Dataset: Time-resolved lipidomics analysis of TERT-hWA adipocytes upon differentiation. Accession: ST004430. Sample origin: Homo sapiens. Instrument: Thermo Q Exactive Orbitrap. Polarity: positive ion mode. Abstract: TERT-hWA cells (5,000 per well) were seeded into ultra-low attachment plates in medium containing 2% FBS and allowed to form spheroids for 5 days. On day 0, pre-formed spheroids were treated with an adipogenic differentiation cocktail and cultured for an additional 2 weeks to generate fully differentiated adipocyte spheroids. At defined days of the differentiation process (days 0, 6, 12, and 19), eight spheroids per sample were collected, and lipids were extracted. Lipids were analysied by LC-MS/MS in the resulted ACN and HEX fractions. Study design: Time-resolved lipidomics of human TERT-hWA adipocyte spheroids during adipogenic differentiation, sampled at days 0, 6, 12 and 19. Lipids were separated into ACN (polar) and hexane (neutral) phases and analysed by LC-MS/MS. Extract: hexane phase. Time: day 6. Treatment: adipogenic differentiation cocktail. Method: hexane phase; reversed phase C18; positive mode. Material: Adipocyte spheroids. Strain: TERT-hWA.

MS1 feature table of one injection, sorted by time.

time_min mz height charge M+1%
20.82 822.837 1.9e5 - -
20.82 379.252 6.6e4 - -
20.86 735.539 1.9e5 1 49
20.86 713.558 1.3e5 - -
20.95 921.733 2.2e5 - -
20.95 817.670 2.2e5 1 52
20.95 917.835 1.1e5 - -
20.95 368.292 6.1e4 - -
20.99 957.789 2.5e5 1 68
20.99 909.732 1.9e5 1 72
21.04 295.115 6.4e4 - -
21.09 896.801 8.9e4 - -
21.13 947.748 2.7e5 1 65
21.13 978.848 1.2e5 1 62
21.13 358.251 7.4e4 - -
21.13 394.302 6.4e4 - -
21.17 851.709 1.3e5 1 67
21.17 919.773 1.2e5 1 65
21.17 554.463 8.8e4 - -
21.17 429.319 6.5e4 - -
21.17 299.258 5.6e4 - -
21.17 297.131 5.0e4 - -
21.22 815.711 1.0e5 - -
21.22 391.108 7.5e4 - -
21.22 290.196 6.1e4 - -
21.22 468.816 5.0e4 - -
21.26 945.789 9.7e4 - -
21.26 577.540 8.7e4 - -
21.26 442.302 6.1e4 - -
21.26 367.173 5.6e4 - -
21.31 940.834 1.9e5 1 66
21.31 857.701 1.4e5 - -
21.31 750.794 1.1e5 - -
21.31 752.792 6.5e4 - -
21.31 368.883 5.9e4 - -
21.35 305.252 7.6e4 - -
21.35 379.253 5.3e4 - -
21.40 325.221 7.8e4 - -
21.40 476.905 6.1e4 - -
21.44 914.818 2.6e5 1 65
21.44 975.761 1.9e5 1 60
21.44 972.897 1.4e5 1 68
21.44 944.865 1.1e5 - -
21.44 352.983 5.6e4 - -
21.49 958.880 1.5e5 1 70
21.49 1018.903 8.1e4 - -
21.53 603.535 1.4e5 1 41
21.53 479.393 1.1e5 - -
21.53 902.745 1.1e5 - -
21.53 646.459 6.7e4 - -
21.53 330.170 5.9e4 - -
21.57 366.264 9.4e4 - -
21.57 964.786 7.4e4 - -
21.57 300.181 5.9e4 - -
21.57 456.230 5.9e4 - -
21.62 946.881 2.7e5 1 54
21.62 770.852 2.3e5 - -
21.62 577.519 1.8e5 1 40
21.62 992.887 1.5e5 1 54
21.62 919.852 1.3e5 - -
21.62 364.233 6.8e4 - -
21.62 541.451 6.6e4 - -
21.66 363.930 1.1e5 - -
21.66 980.860 9.5e4 - -
21.66 355.282 8.7e4 - -
21.66 368.292 6.9e4 - -
21.66 464.293 6.8e4 - -
21.66 274.171 6.4e4 - -
21.66 334.332 6.2e4 - -
21.66 480.158 5.6e4 - -
21.75 959.805 2.1e5 1 58
21.75 310.223 6.4e4 - -
21.75 310.913 6.2e4 - -
21.79 257.136 7.5e4 - -
21.79 981.863 6.5e4 - -
21.79 420.260 6.0e4 - -
21.84 920.865 1.3e5 1 66
21.84 762.821 8.2e4 - -
21.84 893.833 7.6e4 - -
21.84 601.472 5.2e4 - -
21.88 850.720 1.2e5 1 58
21.88 855.828 6.7e4 - -
21.88 290.196 5.4e4 - -
21.88 274.189 4.8e4 - -
21.93 921.789 2.5e5 1 70
21.93 942.849 9.0e4 - -
21.93 937.763 7.1e4 - -
21.97 320.243 5.4e4 - -
22.06 327.382 6.8e4 - -
22.06 255.121 5.1e4 - -
22.06 285.965 4.8e4 - -
22.11 570.437 1.6e5 - -
22.15 911.748 1.2e5 1 65
22.15 974.815 6.6e4 - -
22.15 297.169 6.3e4 - -
22.20 309.168 6.3e4 - -
22.20 265.142 5.9e4 - -
22.20 343.173 5.9e4 - -
22.20 358.251 5.4e4 - -
22.24 843.743 8.6e4 - -
